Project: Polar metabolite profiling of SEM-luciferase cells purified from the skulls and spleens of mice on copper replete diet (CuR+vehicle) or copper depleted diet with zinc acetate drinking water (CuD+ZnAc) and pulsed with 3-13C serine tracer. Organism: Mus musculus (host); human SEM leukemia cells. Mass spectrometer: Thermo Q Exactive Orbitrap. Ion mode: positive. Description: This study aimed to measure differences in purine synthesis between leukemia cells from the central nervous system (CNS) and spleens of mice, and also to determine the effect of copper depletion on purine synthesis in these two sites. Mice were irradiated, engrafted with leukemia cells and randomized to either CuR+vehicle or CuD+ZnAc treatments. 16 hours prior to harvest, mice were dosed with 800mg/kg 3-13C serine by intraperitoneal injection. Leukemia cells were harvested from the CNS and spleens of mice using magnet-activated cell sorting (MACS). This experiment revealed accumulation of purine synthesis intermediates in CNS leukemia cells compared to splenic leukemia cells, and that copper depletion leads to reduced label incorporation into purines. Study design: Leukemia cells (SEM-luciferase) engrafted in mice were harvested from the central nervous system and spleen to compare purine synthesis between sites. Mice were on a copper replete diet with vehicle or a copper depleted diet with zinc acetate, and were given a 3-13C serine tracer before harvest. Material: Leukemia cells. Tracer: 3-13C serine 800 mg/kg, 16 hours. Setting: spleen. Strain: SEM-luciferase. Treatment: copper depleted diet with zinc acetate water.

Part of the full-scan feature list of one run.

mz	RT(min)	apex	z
358.185	1.96	5.2e6	1
672.374	1.96	1.6e6	2
401.240	1.96	1.5e6	2
426.334	1.96	1.1e6	-
524.338	1.98	4.9e6	1
496.310	1.98	4.5e6	1
652.377	1.98	4.2e6	1
692.373	1.98	3.3e6	1
696.404	1.98	2.4e6	1
606.335	1.98	2.1e6	2
628.348	1.98	2.1e6	2
584.322	1.98	2.0e6	2
650.362	1.98	1.9e6	2
264.071	1.98	1.9e6	1
470.040	1.98	1.8e6	-
736.399	1.98	1.7e6	1
740.431	1.98	1.5e6	1
357.219	1.98	1.5e6	-
309.215	1.98	1.0e6	-
608.350	2.00	5.9e6	1
648.346	2.00	3.9e6	1
400.320	2.00	3.5e6	-
379.229	2.00	2.1e6	2
540.296	2.00	1.4e6	2
518.285	2.00	1.3e6	2
423.252	2.00	1.2e6	-
360.164	2.00	1.2e6	-
377.214	2.00	1.1e6	2
496.274	2.00	1.1e6	-
289.239	2.02	4.3e6	-
244.185	2.05	1.2e7	1
459.042	2.05	2.5e6	1
302.232	2.05	2.4e6	1
226.177	2.07	1.7e7	1
124.086	2.07	1.1e7	-
560.294	2.07	4.7e6	1
604.319	2.07	4.4e6	1
266.165	2.07	1.9e6	-
228.191	2.09	2.1e7	1
520.299	2.09	7.2e6	1
564.325	2.09	7.0e6	1
149.059	2.09	2.3e6	-
562.310	2.09	1.7e6	-
648.224	2.09	1.6e6	1
198.184	2.09	1.4e6	-
211.167	2.09	1.2e6	-
273.246	2.11	3.7e6	1
212.163	2.11	3.7e6	1
372.292	2.11	3.2e6	1
230.170	2.11	1.9e6	-
286.239	2.11	1.8e6	-
370.276	2.11	1.3e6	1
74.096	2.13	9.3e6	-
516.268	2.13	3.7e6	1
343.279	2.13	2.3e6	1
251.179	2.13	1.7e6	-
432.255	2.15	7.6e6	1
476.277	2.15	7.4e6	1
214.178	2.15	4.0e6	1
472.246	2.15	2.6e6	1
344.263	2.15	1.5e6	-
193.158	2.15	1.3e6	-
388.235	2.17	7.9e6	1
216.193	2.17	1.7e6	-
238.095	2.17	1.5e6	-
344.212	2.19	7.3e6	1
198.148	2.19	1.6e6	-
222.028	2.19	1.6e6	-
428.224	2.19	1.5e6	-
315.251	2.19	1.5e6	-
327.187	2.19	1.4e6	-
328.219	2.21	1.1e6	-
283.165	2.23	2.3e6	1
184.169	2.23	1.1e6	-
288.207	2.25	4.2e6	1
300.190	2.25	3.7e6	1
112.086	2.25	2.5e6	-
98.071	2.25	1.9e6	-
73.076	2.25	1.7e6	-
224.080	2.25	1.3e6	-
140.081	2.25	1.1e6	-
137.082	2.25	1.1e6	-
101.071	2.25	1.1e6	-
239.062	2.28	4.2e6	1
287.223	2.30	3.0e6	1
284.197	2.32	1.4e6	-
239.144	2.34	6.3e6	1
256.169	2.34	1.4e6	-
192.159	2.36	8.8e6	1
195.122	2.40	6.9e6	1
240.176	2.44	1.5e6	-
124.086	2.46	7.5e6	-
260.178	2.46	5.9e6	1
114.091	2.46	2.2e6	-
167.081	2.48	5.8e6	1
416.998	2.48	1.8e6	1
121.075	2.48	1.5e6	-
268.952	2.51	3.3e6	1
237.101	2.55	4.1e6	1
138.091	2.55	1.5e6	-
73.076	2.55	1.4e6	-
151.096	2.57	2.7e6	-
85.076	2.57	1.2e6	-
112.086	2.65	1.3e6	-
124.086	2.67	8.8e6	1
221.107	2.69	6.2e6	1
440.918	2.69	1.5e6	1
204.121	2.76	1.6e6	-
246.164	2.76	1.4e6	-
472.886	2.78	2.2e6	1
123.055	2.84	9.4e6	1
112.086	2.84	1.2e6	-
873.893	2.86	5.4e6	1
473.980	2.86	4.5e6	1
878.849	2.86	4.4e6	1
102.054	2.86	1.0e6	-
124.086	2.88	5.8e6	-
466.878	2.90	3.9e6	1
482.876	2.92	2.3e6	-
450.907	2.93	3.1e7	1
868.859	2.93	1.1e6	1
477.921	2.95	9.8e6	1
836.886	2.95	1.4e6	1
445.952	2.97	2.0e8	1
232.150	2.97	2.1e7	1
846.876	2.97	4.1e6	1
449.943	2.97	1.1e6	1
202.179	2.97	1.0e6	1
118.086	2.99	4.9e6	-
130.158	3.01	7.9e6	-
410.918	3.01	3.1e6	1
445.920	3.01	1.3e6	-
185.091	3.03	9.7e6	1
73.076	3.03	3.8e6	-
101.071	3.03	1.3e6	-
225.066	3.03	1.2e6	-
445.926	3.03	1.1e6	-
815.905	3.05	4.4e6	1
647.424	3.07	2.2e7	1
257.071	3.07	5.6e6	-
445.984	3.07	1.5e6	-
442.012	3.07	1.4e6	1
841.920	3.09	2.2e6	-
255.037	3.11	1.1e6	-
113.070	3.24	1.6e6	-
253.098	3.37	1.2e6	-
73.076	3.39	1.1e6	-
220.115	3.41	1.4e7	1
149.023	3.41	2.9e6	-
218.135	3.43	6.5e6	1
180.086	3.45	1.7e6	1
129.104	3.49	1.0e6	-
255.037	3.51	1.5e6	-
241.150	3.55	1.0e6	-
150.112	3.60	1.0e6	-
118.086	3.62	2.9e6	-
136.061	3.64	1.8e6	1
143.081	3.64	1.6e6	-
117.085	3.66	2.7e6	-
339.329	3.72	1.9e6	-
118.086	3.74	2.9e6	-
124.086	3.76	6.8e6	-
74.096	3.76	3.3e6	-
117.085	3.80	6.7e6	-
114.066	3.80	3.6e6	1
172.106	3.80	2.2e6	-
166.085	3.81	3.5e7	1
120.080	3.81	2.2e7	1
176.113	3.81	2.0e7	-
129.104	3.81	8.7e6	-
175.109	3.81	1.8e6	-
289.046	3.87	2.1e7	1
338.327	3.87	8.4e6	-
126.100	3.87	1.3e6	-
416.982	3.89	1.8e6	-
144.981	3.89	1.8e6	-
124.086	3.93	1.5e6	-
137.045	4.14	1.8e6	-
120.065	4.18	1.3e6	-
86.096	4.22	3.6e6	-
137.045	4.22	2.4e6	-
118.086	4.24	3.2e6	-
139.119	4.31	1.2e7	-
120.080	4.35	3.6e6	-
129.104	4.35	1.3e6	-
124.086	4.35	1.2e6	-
413.983	4.37	1.4e8	1
204.121	4.39	1.0e8	1
809.947	4.39	2.5e7	1
378.949	4.39	1.8e6	-
173.091	4.39	1.1e6	-
144.982	4.47	3.1e6	1
255.037	4.49	1.4e6	-
337.017	4.50	1.4e6	1
132.101	4.52	2.5e7	1
301.037	4.52	6.5e6	1
74.096	4.52	3.2e6	-
148.060	4.52	2.5e6	-
192.086	4.52	1.3e6	1
118.081	4.56	1.5e6	-
